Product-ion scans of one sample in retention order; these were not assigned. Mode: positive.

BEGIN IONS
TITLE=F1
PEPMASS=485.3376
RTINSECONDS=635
134.0928 3
155.0059 4
159.0802 4
162.0791 4
187.0641 5
220.7748 4
313.2563 11
321.1928 3
321.2622 41
322.2659 11
425.0677 3
483.2987 5
483.3466 4
485.3363 100
END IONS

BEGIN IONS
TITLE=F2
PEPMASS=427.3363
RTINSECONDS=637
119.0819 4
135.1063 5
137.0909 10
137.1299 5
151.0662 6
163.0719 6
165.0835 100
166.0895 11
205.1096 10
321.1884 5
322.1913 7
339.2047 19
340.2028 8
357.2162 12
END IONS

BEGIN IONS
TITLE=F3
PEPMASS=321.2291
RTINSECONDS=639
97.0977 9
113.0542 16
121.0955 9
123.1112 8
149.1278 9
159.1099 9
161.1291 9
201.1532 18
205.1852 8
246.2186 10
265.2348 10
269.2179 9
287.2236 10
321.2250 100
END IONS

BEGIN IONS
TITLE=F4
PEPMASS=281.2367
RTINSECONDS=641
93.0669 37
95.0828 100
105.0677 75
107.0820 62
109.0980 57
119.0810 41
121.0973 63
123.1129 70
133.0950 59
135.1118 52
141.1210 63
147.1100 28
149.0181 43
163.1397 41
END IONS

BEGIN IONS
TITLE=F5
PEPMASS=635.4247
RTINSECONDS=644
135.1102 16
141.1205 15
165.1177 14
281.2333 22
299.2419 48
321.2238 75
322.2242 16
323.2813 17
337.1942 100
338.1988 28
355.1970 82
356.2012 27
373.2075 36
635.4280 25
END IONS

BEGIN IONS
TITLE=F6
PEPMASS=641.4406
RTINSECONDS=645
123.1122 10
141.1212 16
147.1091 9
161.1258 9
245.2152 14
253.2409 15
263.2216 18
281.2327 37
282.2365 8
299.2441 87
300.2464 12
323.2782 14
343.2042 100
344.2081 23
END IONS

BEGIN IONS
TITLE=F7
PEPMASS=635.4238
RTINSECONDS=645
141.1222 20
253.2382 12
263.2189 16
281.2307 17
299.2426 40
321.2250 72
322.2295 19
323.2747 12
337.1946 94
338.1990 16
355.1980 100
356.1975 19
373.2080 34
635.4261 41
END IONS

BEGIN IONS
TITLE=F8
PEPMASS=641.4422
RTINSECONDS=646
121.0961 10
123.1094 7
141.1213 14
245.2129 8
253.2413 11
263.2247 10
281.2336 15
287.2572 7
299.2432 55
300.2459 13
321.2255 8
323.2796 14
343.2050 100
344.2076 20
END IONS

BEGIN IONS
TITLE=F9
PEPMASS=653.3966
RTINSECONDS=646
215.0470 38
217.0443 12
271.0701 30
273.0653 12
289.0820 11
353.1584 40
354.1625 12
355.1599 32
371.1693 100
372.1718 25
373.1698 61
374.1715 13
375.1653 23
653.3980 21
END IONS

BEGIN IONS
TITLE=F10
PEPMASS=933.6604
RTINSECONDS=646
337.1887 13
338.1901 2
355.1975 29
356.2013 4
373.2065 11
374.2135 3
635.4250 100
636.4280 42
637.4303 11
END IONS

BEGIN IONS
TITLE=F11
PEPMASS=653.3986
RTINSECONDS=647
215.0468 35
271.0710 21
273.0663 14
352.1561 18
353.1599 43
354.1630 15
355.1602 26
371.1700 100
372.1725 26
373.1711 53
374.1724 16
375.1666 22
651.3957 14
653.3970 18
END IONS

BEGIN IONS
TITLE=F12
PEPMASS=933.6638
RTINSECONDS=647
337.1889 11
338.1929 3
355.1997 23
356.2050 5
373.2096 9
374.2128 2
635.4270 100
636.4301 38
637.4335 10
638.4328 3
END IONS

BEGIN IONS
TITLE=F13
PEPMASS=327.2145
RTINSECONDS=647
107.0789 8
109.0933 8
125.0898 10
142.1194 8
184.1145 8
200.1095 9
222.8976 9
234.1832 8
246.1091 8
250.0789 8
252.1420 10
282.2527 11
283.1852 9
327.2126 100
END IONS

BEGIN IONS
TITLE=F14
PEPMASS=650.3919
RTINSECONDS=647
215.0461 19
271.0710 17
332.1270 10
334.1447 10
350.1377 15
352.1549 31
353.1597 34
354.1634 12
355.1612 14
370.1743 20
371.1712 100
372.1715 22
373.1715 36
650.3929 11
END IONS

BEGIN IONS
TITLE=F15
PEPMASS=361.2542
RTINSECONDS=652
107.0811 20
123.1111 18
124.1139 16
141.1216 37
149.1233 15
150.1317 15
179.1398 13
245.2156 14
264.2253 15
281.2309 23
337.1895 21
355.1980 15
356.1976 21
361.2521 100
END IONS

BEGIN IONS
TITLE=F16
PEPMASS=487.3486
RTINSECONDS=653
141.0488 8
141.1224 10
189.1130 8
289.1937 12
321.2652 10
337.1877 39
338.1935 10
355.1985 100
356.2023 20
373.2070 49
374.2160 11
377.2090 9
484.3275 8
485.3359 43
END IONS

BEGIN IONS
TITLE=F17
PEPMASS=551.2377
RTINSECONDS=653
436.2052 2
449.2115 3
451.2264 6
452.2256 2
477.2027 2
495.2502 12
496.2558 4
508.2246 5
523.2437 36
524.2464 16
525.2528 3
535.2103 3
536.2165 9
551.2380 100
END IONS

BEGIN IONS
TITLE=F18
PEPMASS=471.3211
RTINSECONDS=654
98.9798 18
139.0504 7
151.1462 8
155.0021 34
295.1148 8
321.2587 34
355.1922 11
373.2952 7
374.2218 9
380.2400 8
411.3717 8
468.4186 7
469.3069 9
471.3188 100
END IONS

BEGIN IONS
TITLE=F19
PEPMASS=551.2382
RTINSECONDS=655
423.2313 5
436.2040 3
450.2135 4
451.2251 7
452.2274 3
477.2052 3
495.2486 12
508.2225 3
522.2353 4
523.2440 42
524.2468 16
525.2480 3
536.2158 6
551.2374 100
END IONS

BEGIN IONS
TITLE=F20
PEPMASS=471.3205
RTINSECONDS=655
98.9821 25
149.0956 7
155.0033 56
156.0090 8
163.1442 7
173.1617 8
321.2607 14
325.7205 8
328.2328 7
337.1891 14
355.1971 12
356.1996 8
428.1738 7
471.3207 100
END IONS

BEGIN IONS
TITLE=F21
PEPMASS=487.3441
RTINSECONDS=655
105.0651 14
109.9575 12
137.1235 16
141.1250 16
321.2566 18
337.1862 49
338.1868 14
355.1974 100
356.2049 44
359.1931 16
373.2063 47
374.2054 32
484.3342 27
485.3321 76
END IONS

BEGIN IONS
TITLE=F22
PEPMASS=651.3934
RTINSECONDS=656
215.0462 16
271.0706 18
321.2235 17
334.1425 13
352.1537 31
353.1576 46
354.1584 14
355.1609 17
370.1718 28
371.1690 100
372.1696 33
373.1712 46
374.1728 16
651.3921 17
END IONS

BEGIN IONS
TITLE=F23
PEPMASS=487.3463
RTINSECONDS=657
95.0830 11
161.1203 11
263.2204 10
321.2171 11
322.2604 10
337.1871 58
338.1932 19
355.1972 100
355.2559 16
356.1989 23
357.1886 10
373.2053 30
484.3288 22
485.3386 51
END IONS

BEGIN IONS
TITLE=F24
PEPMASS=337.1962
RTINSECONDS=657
95.0827 63
98.9732 100
119.0802 56
121.0960 50
133.0943 39
145.0936 44
147.1080 43
149.1265 61
151.1406 68
169.0481 45
196.1221 42
197.0744 43
199.0502 44
205.0617 46
END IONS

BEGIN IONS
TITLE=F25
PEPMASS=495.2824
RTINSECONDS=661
98.9813 27
101.0178 10
109.0955 13
130.0618 9
153.0433 8
155.0034 100
166.0792 10
173.0130 21
175.1420 11
221.1196 9
229.0396 9
339.2041 9
355.1993 9
357.2718 10
END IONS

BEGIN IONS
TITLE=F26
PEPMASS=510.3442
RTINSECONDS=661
109.0963 29
121.0966 19
135.1112 14
142.0193 77
147.1090 55
149.1246 22
161.1248 41
175.1411 16
187.1348 14
193.1856 19
217.1819 15
259.2277 16
369.3314 100
370.3335 28
END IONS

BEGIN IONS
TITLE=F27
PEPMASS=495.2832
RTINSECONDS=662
98.9801 54
125.0001 11
138.0606 11
149.0897 10
151.1338 17
155.0020 100
173.0153 25
177.1098 9
187.1439 10
196.0828 10
218.0973 11
229.0375 18
325.2252 11
361.2512 20
END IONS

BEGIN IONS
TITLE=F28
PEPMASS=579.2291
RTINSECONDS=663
447.1929 3
489.2408 2
506.2066 3
507.2462 4
517.2366 2
535.2428 100
536.2456 42
537.2534 23
538.2584 6
END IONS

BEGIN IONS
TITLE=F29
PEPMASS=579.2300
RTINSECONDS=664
434.1892 2
447.1888 2
489.2375 5
506.2080 5
507.2395 3
517.2294 4
535.2425 100
536.2461 46
537.2568 50
538.2615 12
END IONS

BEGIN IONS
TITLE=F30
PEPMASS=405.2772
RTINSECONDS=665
123.0748 6
151.0681 100
152.0710 12
177.0817 3
191.0959 16
205.1120 5
END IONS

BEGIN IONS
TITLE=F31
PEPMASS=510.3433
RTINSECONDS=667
95.0820 40
109.0963 20
135.1093 41
142.0187 100
147.1105 40
149.1241 23
161.1249 49
162.1290 17
175.1398 32
215.1697 20
229.1831 22
341.2870 17
369.3314 100
370.3350 36
END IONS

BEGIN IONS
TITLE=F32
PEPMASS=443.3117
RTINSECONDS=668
109.0941 11
121.0941 15
135.1104 14
137.0957 15
149.0865 17
151.1454 11
165.0842 29
189.1467 14
190.1627 13
205.1107 10
259.0417 10
312.1348 12
339.8486 9
443.3097 100
END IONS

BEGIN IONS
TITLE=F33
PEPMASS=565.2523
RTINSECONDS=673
310.2632 2
321.2247 2
324.1592 2
409.2411 2
477.1976 2
489.3212 2
493.2265 2
506.2403 8
507.2398 2
537.2098 2
547.2573 2
563.3574 3
563.4641 2
565.2508 100
END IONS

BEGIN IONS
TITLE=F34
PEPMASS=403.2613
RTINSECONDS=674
107.0432 3
122.0698 4
123.0742 9
133.9259 3
150.0607 5
151.0684 100
152.0741 12
175.1074 4
177.0827 10
178.0898 4
187.1055 4
191.0966 15
205.1138 7
403.2590 14
END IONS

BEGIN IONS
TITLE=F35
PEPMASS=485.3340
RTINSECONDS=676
109.0939 5
133.0952 5
229.2076 4
270.9455 4
297.2072 7
313.2541 5
321.2568 9
322.2631 6
423.1324 4
449.2347 4
482.3516 4
483.3138 5
483.3297 11
485.3335 100
END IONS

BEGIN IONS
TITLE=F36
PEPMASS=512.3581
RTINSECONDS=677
121.0947 10
123.1110 6
135.1113 14
142.0194 100
145.0819 7
147.1080 10
155.0010 10
161.1210 12
163.1406 6
173.1273 7
175.1390 12
341.2889 14
369.3309 25
370.3373 10
END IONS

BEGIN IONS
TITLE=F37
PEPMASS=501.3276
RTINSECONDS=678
105.0695 9
177.0884 9
215.1643 12
230.1295 17
273.1661 14
279.1432 17
302.1313 9
309.1276 13
358.2373 10
389.3823 9
498.3588 11
499.3088 11
499.3518 16
501.3326 100
END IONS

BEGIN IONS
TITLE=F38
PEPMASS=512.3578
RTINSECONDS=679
95.0820 12
98.9801 9
109.0970 13
135.1104 16
142.0191 100
143.0207 11
147.1087 27
149.1252 12
161.1225 21
162.1233 9
175.1381 9
205.1838 11
369.3294 15
370.3378 15
END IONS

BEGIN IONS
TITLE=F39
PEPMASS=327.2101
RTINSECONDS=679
95.8571 9
109.0979 10
116.9706 9
124.1124 11
158.9635 10
182.9039 11
198.9958 10
251.1308 9
277.2336 12
282.0332 10
285.1545 13
309.2024 10
325.1989 20
327.2101 100
END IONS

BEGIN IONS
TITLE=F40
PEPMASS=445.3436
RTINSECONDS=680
119.0781 7
123.0408 6
136.0700 5
151.0689 9
165.0428 4
165.0824 100
166.0855 9
173.0876 5
177.0818 7
189.0780 6
191.0959 4
203.0953 14
407.2878 5
443.3159 10
END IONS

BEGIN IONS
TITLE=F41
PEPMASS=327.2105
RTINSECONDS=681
91.0497 12
95.0811 25
109.0956 13
147.1063 14
164.8612 12
172.9749 13
173.0063 12
179.0744 16
192.0832 12
263.1105 14
285.1619 18
303.1684 16
325.1992 29
327.2113 100
END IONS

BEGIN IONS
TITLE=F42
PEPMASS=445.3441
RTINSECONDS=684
135.1126 5
136.0659 10
137.0882 6
149.0897 8
149.1229 8
165.0828 100
166.0848 11
182.0769 8
191.1019 5
201.1188 7
203.0972 15
205.1131 12
293.2641 9
445.3419 6
END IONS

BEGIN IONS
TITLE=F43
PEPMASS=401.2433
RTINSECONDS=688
91.0551 14
95.0799 17
117.0606 9
133.9230 13
145.1024 10
149.1236 11
172.1288 11
203.1707 10
257.2071 12
267.1486 14
274.0648 12
285.1646 12
341.2221 11
401.2419 100
END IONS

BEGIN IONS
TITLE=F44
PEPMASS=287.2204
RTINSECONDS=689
109.0976 36
119.0812 20
133.0935 26
147.1086 22
149.1250 23
155.0752 23
161.1235 30
171.1050 42
173.1212 32
199.1395 22
213.1526 22
214.1566 30
285.2039 52
287.2179 100
END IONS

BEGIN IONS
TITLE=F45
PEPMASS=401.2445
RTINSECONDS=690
95.0794 9
107.0791 12
111.1131 8
119.0793 8
135.1102 11
144.0249 8
149.1264 10
161.1236 15
163.1422 10
205.1839 10
221.1866 9
285.1517 13
399.2937 8
401.2429 100
END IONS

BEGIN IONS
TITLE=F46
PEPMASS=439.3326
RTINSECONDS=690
107.0810 18
119.0804 16
121.0943 20
135.1093 28
147.1104 29
149.1231 23
161.1232 17
163.1382 20
175.1373 17
189.1539 66
191.1688 55
203.1677 100
205.1830 27
231.2001 15
END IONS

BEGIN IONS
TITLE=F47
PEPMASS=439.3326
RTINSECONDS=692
107.0794 21
121.0946 22
133.0947 18
135.1094 30
147.1088 28
149.1249 31
175.1393 19
189.1537 51
191.1695 53
201.1538 22
203.1677 100
204.1715 21
205.1844 26
249.1718 18
END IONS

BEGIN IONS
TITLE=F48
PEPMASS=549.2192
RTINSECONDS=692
309.2620 7
420.2056 3
421.2155 7
433.1771 4
449.2071 3
461.1682 7
493.2327 12
494.2343 5
509.2281 8
521.2268 36
522.2283 11
523.2359 6
546.3759 4
549.2183 100
END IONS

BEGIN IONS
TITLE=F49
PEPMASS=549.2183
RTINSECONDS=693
309.2610 5
421.2161 8
433.1772 6
449.1992 6
461.1756 5
475.1894 4
478.2143 4
490.2112 7
493.2274 9
521.2245 40
522.2248 15
523.2381 7
531.2081 4
549.2200 100
END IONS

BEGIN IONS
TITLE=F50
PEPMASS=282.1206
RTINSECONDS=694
200.0728 19
201.0820 23
207.0796 27
208.0863 54
214.0869 43
215.0947 55
216.0996 25
221.0917 20
222.1028 100
228.0865 21
229.1108 25
231.1065 40
243.1030 20
252.1117 93
END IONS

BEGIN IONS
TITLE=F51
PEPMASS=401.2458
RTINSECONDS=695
95.0789 4
109.0950 4
113.0533 14
121.0967 3
125.0138 6
135.1084 3
137.1276 3
149.1277 4
178.0842 4
299.2164 3
341.2326 5
381.3634 3
399.2850 6
401.2440 100
END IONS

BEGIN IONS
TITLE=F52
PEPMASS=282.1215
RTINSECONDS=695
200.0735 12
207.0819 39
208.0879 27
214.0881 35
215.0951 27
216.1008 17
222.1035 100
223.1097 17
228.0815 17
229.1089 32
231.1073 39
232.1085 14
243.1075 14
252.1106 69
END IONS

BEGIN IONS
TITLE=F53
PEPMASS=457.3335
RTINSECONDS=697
95.0814 24
105.0653 35
135.1099 25
149.1228 42
161.1254 53
163.1398 100
175.1421 24
177.1563 25
189.1549 49
191.1689 40
203.1684 38
231.1958 62
411.3393 82
412.3452 41
END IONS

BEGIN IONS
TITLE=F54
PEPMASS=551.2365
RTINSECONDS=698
423.2298 4
435.1927 3
463.1893 4
477.2028 2
494.2017 3
495.2500 6
496.2534 2
522.2313 2
523.2427 32
524.2449 11
525.2474 2
533.2231 2
549.2206 2
551.2368 100
END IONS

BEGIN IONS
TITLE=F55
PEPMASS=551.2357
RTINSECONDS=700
423.2303 5
435.1949 4
451.2212 3
463.1859 4
477.2038 3
494.2018 2
495.2473 7
496.2511 3
505.2333 2
523.2421 33
524.2435 13
525.2482 2
549.2190 2
551.2352 100
END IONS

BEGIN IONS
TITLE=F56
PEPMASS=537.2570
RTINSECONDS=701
422.2229 3
436.2357 4
437.2438 9
438.2462 4
449.2090 3
463.2223 2
494.2370 3
508.2192 5
509.2623 37
510.2650 16
511.2658 4
522.2321 6
523.2351 3
537.2570 100
END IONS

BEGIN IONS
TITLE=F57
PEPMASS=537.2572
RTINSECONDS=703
422.2229 3
436.2378 3
437.2456 9
438.2477 2
449.2098 2
463.2228 2
508.2167 3
509.2630 34
510.2657 13
511.2674 2
521.2229 2
522.2335 7
523.2351 2
537.2567 100
END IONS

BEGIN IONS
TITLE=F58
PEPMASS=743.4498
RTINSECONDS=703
184.0621 7
309.2617 7
357.2509 6
360.9800 5
365.1177 7
367.2132 5
390.1578 7
401.2454 17
402.2411 7
405.2751 30
406.2737 8
464.2433 6
740.1591 5
743.4469 100
END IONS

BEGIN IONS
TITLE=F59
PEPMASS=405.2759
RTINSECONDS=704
109.0958 6
112.9991 6
157.0372 6
158.0677 7
169.0141 8
177.0843 8
193.8451 6
236.1777 6
241.0998 6
252.1096 10
321.2109 6
343.2191 8
402.2464 6
405.2763 100
END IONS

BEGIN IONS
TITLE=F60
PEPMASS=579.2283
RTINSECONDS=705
168.0027 5
249.1418 8
273.0924 4
339.2710 4
365.2569 4
447.1972 5
489.2310 5
506.2076 6
507.2436 4
535.2391 100
536.2408 32
536.8752 4
537.2535 23
538.2574 10
END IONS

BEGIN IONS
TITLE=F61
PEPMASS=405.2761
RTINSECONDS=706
84.0217 7
112.9927 7
126.0822 7
142.0069 7
151.0648 7
193.9946 7
209.7907 7
229.1110 7
241.1029 12
243.1102 7
269.0769 8
347.7023 7
362.1826 7
405.2759 100
END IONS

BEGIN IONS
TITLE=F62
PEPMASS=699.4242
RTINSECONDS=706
141.0822 6
315.1351 7
319.2407 10
321.2231 28
322.2256 7
340.1676 7
371.1360 7
401.2420 25
402.2450 7
405.2751 19
524.4771 7
610.4487 7
665.3372 7
699.4263 100
END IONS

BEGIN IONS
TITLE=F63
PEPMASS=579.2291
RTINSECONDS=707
145.0842 6
258.0629 9
301.1263 7
461.2119 6
489.2354 7
506.2109 8
507.2472 8
517.2232 7
535.2405 100
535.3679 6
536.2485 39
536.3220 10
537.2538 54
538.2580 24
END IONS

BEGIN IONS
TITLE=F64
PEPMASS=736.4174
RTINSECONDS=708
162.0148 15
165.0821 34
179.0390 57
233.0426 23
307.2473 15
308.0742 100
309.0760 9
310.0729 8
351.2307 7
379.2577 15
401.2399 10
405.2742 19
406.2811 17
736.4265 10
END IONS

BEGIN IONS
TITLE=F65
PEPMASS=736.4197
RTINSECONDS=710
130.0448 12
162.0125 25
165.0817 65
166.0897 8
179.0394 67
233.0466 29
307.2456 8
308.0754 100
309.0829 12
310.0817 9
377.2473 17
378.2445 8
379.2624 25
405.2763 35
END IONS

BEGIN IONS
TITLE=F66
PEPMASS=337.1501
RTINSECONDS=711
142.9907 100
151.0002 95
154.9903 55
166.9991 53
167.0275 59
169.0079 64
170.9859 100
174.9803 78
176.9789 59
184.9749 86
184.9988 92
188.9952 88
198.9908 77
199.0114 63
END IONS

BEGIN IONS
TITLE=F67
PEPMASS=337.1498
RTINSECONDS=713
140.9783 49
152.9884 43
153.0127 49
157.0071 47
167.0273 62
170.9884 100
172.9788 44
174.9809 45
183.0182 45
185.0002 59
186.9947 46
188.9960 77
199.0116 45
211.0158 44
END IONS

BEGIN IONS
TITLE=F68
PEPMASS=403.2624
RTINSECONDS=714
108.0834 5
114.0594 5
135.1084 5
169.0924 4
175.1407 4
179.1713 5
186.0201 5
230.1300 4
235.1139 6
243.1205 5
273.1823 5
337.1870 8
355.1935 5
403.2623 100
END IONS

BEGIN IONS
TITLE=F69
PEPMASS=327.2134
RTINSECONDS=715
93.0640 11
121.0913 19
129.0663 12
137.1292 11
159.0044 11
162.1305 12
174.0888 11
187.8661 12
220.8596 18
223.1252 12
230.8875 15
325.1812 15
325.2170 15
327.2137 100
END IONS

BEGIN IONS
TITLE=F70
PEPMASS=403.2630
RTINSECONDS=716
133.0623 6
157.1029 3
177.1539 4
188.9952 5
231.1990 3
257.0413 3
309.1658 3
337.1893 3
343.2417 3
344.2499 3
345.2032 3
363.1310 3
401.2473 4
403.2630 100
END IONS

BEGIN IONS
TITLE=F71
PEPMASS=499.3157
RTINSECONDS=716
95.0962 10
115.0381 10
133.0937 10
137.0506 10
141.0641 15
151.9514 9
155.0017 25
163.9551 10
169.1495 10
177.1553 11
250.1316 10
259.2225 9
481.2986 11
499.3137 100
END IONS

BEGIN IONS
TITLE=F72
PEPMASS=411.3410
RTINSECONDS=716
107.0813 43
109.0969 47
119.0817 54
133.0943 59
135.1096 52
147.1102 42
149.1237 49
163.1408 40
175.1379 91
189.1530 57
201.1552 48
203.1690 100
215.1702 45
217.1863 40
END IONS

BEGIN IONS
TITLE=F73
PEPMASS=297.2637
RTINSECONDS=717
95.0819 70
97.0633 38
107.0814 100
109.0939 36
111.1100 36
117.9548 27
121.0949 100
135.1115 93
149.1286 85
150.1264 43
163.1396 53
177.1519 24
247.2305 60
265.2408 30
END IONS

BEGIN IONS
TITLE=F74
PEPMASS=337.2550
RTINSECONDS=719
130.9948 68
154.9937 36
156.9701 36
166.9910 56
169.0060 48
170.9863 60
174.9807 67
184.9765 43
185.0016 100
188.9970 65
190.9929 37
203.0070 40
277.2385 34
337.2563 58
END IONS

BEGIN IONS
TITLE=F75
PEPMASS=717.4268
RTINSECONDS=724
217.0048 12
267.0768 15
283.0361 12
337.1550 28
339.0941 11
339.1408 17
349.1866 15
377.1762 14
403.2617 100
404.2640 30
405.2648 18
435.1788 12
437.1968 59
438.2048 13
END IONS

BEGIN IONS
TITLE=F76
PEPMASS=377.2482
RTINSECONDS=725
113.0560 24
167.0271 15
170.9917 19
174.9789 17
179.0028 14
188.9976 32
198.9946 29
199.0203 15
211.0156 19
239.0461 16
295.2464 20
334.1526 24
337.1561 14
377.2479 100
END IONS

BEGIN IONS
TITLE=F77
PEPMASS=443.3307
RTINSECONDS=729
123.1149 11
133.0921 15
149.0910 100
150.0953 11
165.0840 57
177.0851 19
179.1697 11
188.0619 10
191.0999 12
203.0987 11
205.1152 9
219.1291 11
337.1918 8
427.3328 23
END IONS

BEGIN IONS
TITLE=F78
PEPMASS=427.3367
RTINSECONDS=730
120.0774 10
121.0952 10
133.0929 13
149.0898 17
165.0835 100
166.0846 13
177.0830 12
177.1192 8
191.0990 19
201.1530 9
203.0975 15
205.1129 14
425.2675 13
425.2781 11
END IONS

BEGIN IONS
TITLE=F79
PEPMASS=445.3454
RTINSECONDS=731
97.0973 14
137.0930 25
149.0883 93
150.0894 29
165.0820 100
177.0806 21
189.0805 13
191.0939 40
203.0918 12
203.1358 12
205.1125 20
289.2027 14
298.2594 12
427.3424 13
END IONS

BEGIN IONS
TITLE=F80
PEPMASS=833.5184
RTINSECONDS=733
121.0980 5
309.2682 9
310.2646 8
311.2659 6
337.2649 5
338.1488 5
377.2448 6
478.3005 5
485.3672 5
532.0671 5
586.9860 6
801.3060 6
829.5381 5
833.5162 100
END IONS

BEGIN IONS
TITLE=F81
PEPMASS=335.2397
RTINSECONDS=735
130.9938 16
140.9809 43
142.9919 22
149.0177 22
158.9874 16
166.9969 13
170.9861 20
174.9812 29
188.9967 28
198.9959 15
203.0108 17
205.0190 14
267.0738 20
335.2383 100
END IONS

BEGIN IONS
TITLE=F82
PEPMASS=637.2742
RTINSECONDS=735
147.1093 8
239.0349 6
327.2155 7
335.2366 7
337.0069 26
393.0668 43
394.0715 10
469.0956 9
525.1551 37
526.1580 12
581.2160 100
582.2178 40
583.2270 7
637.2753 32
END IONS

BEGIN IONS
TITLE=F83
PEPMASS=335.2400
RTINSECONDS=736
136.0759 8
140.9809 10
157.0133 7
167.0052 7
169.0074 8
174.9812 9
182.9857 10
185.0008 13
188.9927 11
193.0473 7
196.9917 8
198.9971 12
239.0409 9
335.2373 100
END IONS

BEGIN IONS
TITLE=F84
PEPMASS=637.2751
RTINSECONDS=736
147.1102 9
239.0337 6
327.2123 6
337.0073 30
338.0096 9
393.0663 45
394.0726 8
469.0952 9
525.1545 39
526.1573 14
581.2153 100
582.2171 32
583.2217 6
637.2754 34
END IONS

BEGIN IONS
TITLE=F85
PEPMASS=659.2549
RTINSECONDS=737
147.1050 4
188.0973 4
190.1228 4
191.0255 4
215.1615 5
301.1311 5
335.2417 10
343.2082 4
346.2639 4
582.2131 7
583.2243 11
639.2818 5
640.5013 4
659.2547 100
END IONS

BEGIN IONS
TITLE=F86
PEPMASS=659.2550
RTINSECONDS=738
130.0439 6
144.0640 6
145.9141 6
180.1761 6
259.1682 7
269.1797 8
286.9262 6
301.0452 6
301.1257 11
309.2365 6
381.2821 10
430.3051 6
640.2997 7
659.2570 100
END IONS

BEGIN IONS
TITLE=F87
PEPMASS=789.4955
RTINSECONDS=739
146.1735 6
147.9936 8
184.0658 11
189.0855 5
234.9864 5
309.2594 8
310.2688 11
321.2451 5
335.2325 7
427.2290 5
450.6729 5
637.2753 6
698.7801 5
789.4965 100
END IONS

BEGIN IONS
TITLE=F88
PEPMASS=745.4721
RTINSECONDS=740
124.0825 4
284.0219 4
309.2695 5
310.2649 6
310.7168 4
357.2598 4
361.2669 4
383.2765 4
403.2589 4
434.3339 4
450.3910 4
463.2615 4
743.9133 4
745.4734 100
END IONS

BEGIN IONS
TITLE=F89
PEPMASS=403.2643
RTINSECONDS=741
109.0612 7
111.1125 3
120.0767 8
137.0548 100
138.0576 14
149.0913 7
151.0704 6
163.0698 11
177.0826 41
178.0850 7
191.0986 16
192.1018 4
219.1307 4
403.2628 16
END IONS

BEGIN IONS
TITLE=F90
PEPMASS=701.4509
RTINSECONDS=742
309.2654 5
310.2663 3
321.2286 4
337.1904 3
403.2697 8
582.2186 3
659.2584 100
659.3469 4
659.3616 3
660.2638 36
661.2599 9
662.2673 3
677.2610 3
701.4509 73
END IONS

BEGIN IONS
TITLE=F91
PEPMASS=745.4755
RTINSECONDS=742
141.0685 6
201.0504 6
225.0819 6
309.2639 12
310.2665 11
313.1508 8
349.2183 6
367.1805 8
383.2899 6
481.2898 8
661.2673 12
663.2659 7
730.5424 8
745.4728 100
END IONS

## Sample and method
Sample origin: Homo sapiens
MS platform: maXis
Study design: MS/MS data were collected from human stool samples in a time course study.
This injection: method: maXis instrument, MS/MS; material: stool
Data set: Human Stool Study from Human Stool
MassIVE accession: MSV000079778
